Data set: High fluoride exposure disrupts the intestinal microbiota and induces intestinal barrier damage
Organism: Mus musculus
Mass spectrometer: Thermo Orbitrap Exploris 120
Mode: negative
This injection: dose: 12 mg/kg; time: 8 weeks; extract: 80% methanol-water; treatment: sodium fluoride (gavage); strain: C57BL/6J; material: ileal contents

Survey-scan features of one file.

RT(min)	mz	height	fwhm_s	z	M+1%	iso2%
0.62	321.141	2.0e6	2	-	-	-
0.62	571.113	1.6e6	2	1	18	-
0.62	205.082	1.6e6	1	-	-	-
0.62	307.125	1.5e6	2	-	-	-
0.62	537.006	1.3e6	2	-	-	-
0.62	189.988	7.7e5	13	-	-	-
0.62	727.163	7.7e5	2	-	-	-
0.62	918.058	6.7e5	1	-	-	-
0.62	876.090	6.0e5	1	-	-	-
0.62	662.020	5.7e5	1	-	-	-
0.62	696.127	5.4e5	1	-	-	-
0.62	477.135	5.1e5	1	-	-	-
0.62	749.146	5.1e5	2	-	-	-
0.62	874.156	4.7e5	1	-	-	-
0.62	125.004	4.2e5	3	-	-	-
0.62	549.131	3.1e6	2	1	20	-
0.62	326.108	2.1e6	2	-	-	-
0.62	88.988	2.0e6	4	-	-	-
0.62	602.150	2.0e6	2	-	-	-
0.62	175.072	1.8e6	2	-	-	-
0.62	874.094	1.7e6	2	-	-	-
0.62	286.060	1.6e6	4	-	-	-
0.62	896.075	1.3e6	1	-	-	-
0.62	128.035	1.2e6	3	-	-	-
0.62	232.046	1.2e6	5	-	-	-
0.62	312.093	1.1e6	2	-	-	-
0.62	674.146	1.1e6	2	-	-	-
0.62	125.007	1.1e6	3	-	-	-
0.62	217.047	1.0e6	2	-	-	-
0.62	498.113	9.2e5	2	-	-	-
0.62	799.160	7.8e5	2	-	-	-
0.62	466.123	6.6e5	3	-	-	-
0.62	424.117	6.4e5	2	-	-	-
0.62	604.146	4.9e5	1	-	-	-
0.62	232.093	4.5e5	4	-	-	-
0.62	628.093	4.4e5	2	-	-	-
0.62	446.099	4.0e5	1	-	-	-
0.62	351.000	3.8e5	1	-	-	-
0.63	233.077	2.8e6	2	-	-	-
0.63	219.098	1.8e6	2	-	-	-
